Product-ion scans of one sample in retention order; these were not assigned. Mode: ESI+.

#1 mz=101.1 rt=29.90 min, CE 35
# abundant [> 30 %]
59.0 / 60.0
# low abundance [≤ 10 %]
57.0 / 83.0

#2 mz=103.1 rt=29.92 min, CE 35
# abundant [> 30 %]
81.5 / 90.4

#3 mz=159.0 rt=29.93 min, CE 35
# abundant [> 30 %]
96.9
# less abundant [10–30 %]
91.0 / 115.0 / 118.0 / 128.9
# low abundance [≤ 10 %]
71.9 / 113.0 / 114.2 / 117.1 / 130.9 / 137.9 / 138.6 / 141.1 / 147.3 / 150.0

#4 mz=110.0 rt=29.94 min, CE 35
# abundant [> 30 %]
89.4 / 98.4

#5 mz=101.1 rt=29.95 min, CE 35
# abundant [> 30 %]
58.9 / 59.9
# low abundance [≤ 10 %]
57.1 / 83.0

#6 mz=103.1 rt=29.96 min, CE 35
# abundant [> 30 %]
81.5 / 90.3

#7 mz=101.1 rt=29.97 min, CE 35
# abundant [> 30 %]
59.0 / 59.9
# low abundance [≤ 10 %]
57.0

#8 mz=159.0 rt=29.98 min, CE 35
# abundant [> 30 %]
96.9
# less abundant [10–30 %]
90.9 / 115.0 / 117.9 / 128.9
# low abundance [≤ 10 %]
100.8 / 112.9 / 114.1 / 117.0 / 131.1 / 138.1 / 147.3

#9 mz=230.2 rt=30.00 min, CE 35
# abundant [> 30 %]
212.2
# low abundance [≤ 10 %]
148.1 / 188.0 / 211.1 / 213.2

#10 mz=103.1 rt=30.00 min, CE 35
# abundant [> 30 %]
60.0 / 81.9 / 90.7

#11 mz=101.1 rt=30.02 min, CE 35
# abundant [> 30 %]
59.0 / 59.9
# low abundance [≤ 10 %]
83.1 / 89.5

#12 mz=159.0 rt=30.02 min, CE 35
# abundant [> 30 %]
97.0
# less abundant [10–30 %]
90.9 / 115.0 / 117.1 / 117.9 / 128.9
# low abundance [≤ 10 %]
72.1 / 106.9 / 112.9 / 114.2 / 131.1 / 138.0 / 141.0 / 146.9

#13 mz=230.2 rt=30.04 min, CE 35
# abundant [> 30 %]
212.2
# low abundance [≤ 10 %]
211.3 / 213.3

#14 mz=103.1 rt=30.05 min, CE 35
# abundant [> 30 %]
59.9 / 81.8 / 90.7

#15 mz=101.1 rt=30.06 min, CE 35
# abundant [> 30 %]
59.0 / 60.0
# low abundance [≤ 10 %]
57.0 / 80.3

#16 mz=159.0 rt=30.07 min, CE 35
# abundant [> 30 %]
96.9
# less abundant [10–30 %]
91.0 / 115.0 / 118.0 / 129.0
# low abundance [≤ 10 %]
72.0 / 107.0 / 113.0 / 114.1 / 116.9 / 131.1 / 138.2

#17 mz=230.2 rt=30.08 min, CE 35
# abundant [> 30 %]
212.2
# low abundance [≤ 10 %]
148.1 / 188.0 / 211.3 / 213.2

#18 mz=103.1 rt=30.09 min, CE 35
# abundant [> 30 %]
59.9 / 81.8 / 90.7

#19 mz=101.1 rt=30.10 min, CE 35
# abundant [> 30 %]
59.0 / 59.9
# low abundance [≤ 10 %]
57.0

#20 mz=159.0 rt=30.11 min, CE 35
# abundant [> 30 %]
96.9
# less abundant [10–30 %]
91.0 / 115.0 / 117.1 / 117.9
# low abundance [≤ 10 %]
72.0 / 100.7 / 107.0 / 112.9 / 114.2 / 128.9 / 131.1 / 138.3 / 141.0 / 147.3 / 149.8

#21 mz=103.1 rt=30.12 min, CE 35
# abundant [> 30 %]
81.5 / 90.4

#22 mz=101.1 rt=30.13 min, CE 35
# abundant [> 30 %]
58.9 / 60.0
# low abundance [≤ 10 %]
57.0 / 80.4 / 83.0

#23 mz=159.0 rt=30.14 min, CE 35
# abundant [> 30 %]
97.0
# less abundant [10–30 %]
91.0 / 115.0 / 117.9
# low abundance [≤ 10 %]
107.0 / 113.0 / 114.0 / 117.0 / 128.9 / 131.0 / 138.1 / 141.0 / 147.2

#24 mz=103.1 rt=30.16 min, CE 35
# abundant [> 30 %]
81.6 / 90.4

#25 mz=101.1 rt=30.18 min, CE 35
# abundant [> 30 %]
59.0 / 59.9

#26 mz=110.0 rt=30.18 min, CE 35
# abundant [> 30 %]
89.5 / 98.4

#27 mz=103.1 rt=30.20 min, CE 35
# abundant [> 30 %]
81.5 / 90.4

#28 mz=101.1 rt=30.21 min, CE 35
# abundant [> 30 %]
58.9 / 60.0

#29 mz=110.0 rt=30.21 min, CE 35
# abundant [> 30 %]
89.5 / 98.4

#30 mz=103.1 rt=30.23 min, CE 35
# abundant [> 30 %]
81.5 / 90.4
# low abundance [≤ 10 %]
60.0

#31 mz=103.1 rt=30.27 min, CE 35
# abundant [> 30 %]
81.5 / 90.4

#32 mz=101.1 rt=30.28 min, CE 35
# abundant [> 30 %]
58.9 / 59.9
# low abundance [≤ 10 %]
57.1

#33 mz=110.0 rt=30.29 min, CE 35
# abundant [> 30 %]
89.5 / 98.3

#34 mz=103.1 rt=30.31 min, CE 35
# abundant [> 30 %]
81.5 / 90.3
# low abundance [≤ 10 %]
91.0

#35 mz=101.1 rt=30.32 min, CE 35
# abundant [> 30 %]
59.0 / 60.0

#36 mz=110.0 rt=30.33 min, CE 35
# abundant [> 30 %]
89.4 / 98.4

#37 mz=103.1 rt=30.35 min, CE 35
# abundant [> 30 %]
81.5 / 90.4

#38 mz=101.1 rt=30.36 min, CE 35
# abundant [> 30 %]
59.0 / 60.0

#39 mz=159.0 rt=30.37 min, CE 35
# abundant [> 30 %]
96.9
# less abundant [10–30 %]
115.0 / 118.0 / 128.9
# low abundance [≤ 10 %]
91.0 / 100.9 / 107.0 / 112.9 / 114.3 / 116.9 / 131.0 / 137.9 / 146.9 / 147.5

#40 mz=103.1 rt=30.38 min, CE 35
# abundant [> 30 %]
81.5 / 90.4

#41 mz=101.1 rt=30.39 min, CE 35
# abundant [> 30 %]
59.0 / 60.0
# low abundance [≤ 10 %]
57.0

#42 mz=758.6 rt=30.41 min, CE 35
# abundant [> 30 %]
281.0 / 429.1 / 502.6 / 646.9 / 660.4 / 671.7 / 672.9 / 673.9 / 693.5 / 729.2
# less abundant [10–30 %]
265.2 / 298.6 / 325.2 / 326.9 / 340.9 / 355.2 / 381.5 / 496.5 / 573.6 / 589.6 / 606.2 / 615.8 / 646.2 / 655.3 / 674.7 / 699.6 / 722.1 / 723.0

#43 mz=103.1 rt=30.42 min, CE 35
# abundant [> 30 %]
81.5 / 90.4

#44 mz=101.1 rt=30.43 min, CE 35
# abundant [> 30 %]
58.9 / 59.9
# low abundance [≤ 10 %]
80.3

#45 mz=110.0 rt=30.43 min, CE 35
# abundant [> 30 %]
89.5 / 98.4

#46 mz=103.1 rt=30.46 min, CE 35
# abundant [> 30 %]
81.5 / 90.4

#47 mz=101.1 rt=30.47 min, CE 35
# abundant [> 30 %]
58.9 / 59.9

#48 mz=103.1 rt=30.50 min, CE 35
# abundant [> 30 %]
81.5 / 90.3
# low abundance [≤ 10 %]
91.0

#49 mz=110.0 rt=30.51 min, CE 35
# abundant [> 30 %]
89.5 / 98.3

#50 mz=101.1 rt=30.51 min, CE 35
# abundant [> 30 %]
59.0 / 59.9
# low abundance [≤ 10 %]
56.9 / 80.4

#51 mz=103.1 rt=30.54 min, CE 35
# abundant [> 30 %]
81.5 / 90.4

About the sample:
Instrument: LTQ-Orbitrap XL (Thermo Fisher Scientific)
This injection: blank injection
Title: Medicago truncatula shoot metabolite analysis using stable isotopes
